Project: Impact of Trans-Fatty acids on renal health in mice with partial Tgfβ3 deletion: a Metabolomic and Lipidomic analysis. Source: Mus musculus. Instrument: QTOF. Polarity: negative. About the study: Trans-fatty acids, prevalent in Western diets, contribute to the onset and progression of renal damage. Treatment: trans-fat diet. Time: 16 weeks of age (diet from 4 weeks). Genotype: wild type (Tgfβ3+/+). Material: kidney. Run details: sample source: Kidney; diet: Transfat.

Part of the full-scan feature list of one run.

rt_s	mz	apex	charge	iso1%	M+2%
15	253.923	1.7e3	-	-	-
15	221.969	1.1e3	-	-	-
18	154.990	1.4e3	-	-	-
29	310.986	1.1e3	-	-	-
37	306.909	2.3e3	-	-	-
37	288.937	2.3e3	-	-	-
37	453.788	2.2e3	-	-	-
37	130.889	2.0e3	-	-	-
37	253.920	1.5e3	-	-	-
37	171.876	9.9e2	-	-	-
38	218.868	3.4e3	-	-	-
38	100.953	2.9e3	-	-	-
38	263.866	2.9e3	-	-	-
38	174.878	2.8e3	-	-	-
38	408.789	2.2e3	-	-	-
38	144.943	1.9e3	-	-	-
38	188.935	1.7e3	-	-	-
38	275.905	1.6e3	-	-	-
38	305.860	1.6e3	-	-	-
38	421.837	1.5e3	-	-	-
38	215.865	1.3e3	-	-	-
38	455.790	1.1e3	-	-	-
39	226.966	3.5e3	-	-	-
39	189.932	2.8e3	-	-	-
39	104.929	2.0e3	-	-	-
39	294.955	1.9e3	-	-	-
39	420.842	1.8e3	-	-	-
39	443.831	1.7e3	-	-	-
39	375.844	1.5e3	-	-	-
39	456.008	1.2e3	-	-	-
40	258.916	3.6e3	-	-	-
40	173.104	3.3e3	-	-	-
40	242.943	2.3e3	-	-	-
40	297.901	1.3e3	-	-	-
40	260.917	1.0e3	-	-	-
41	145.098	3.5e3	-	-	-
41	131.083	3.2e3	-	-	-
42	108.044	2.9e3	-	-	-
42	138.056	2.5e3	-	-	-
43	241.960	3.6e3	-	-	-
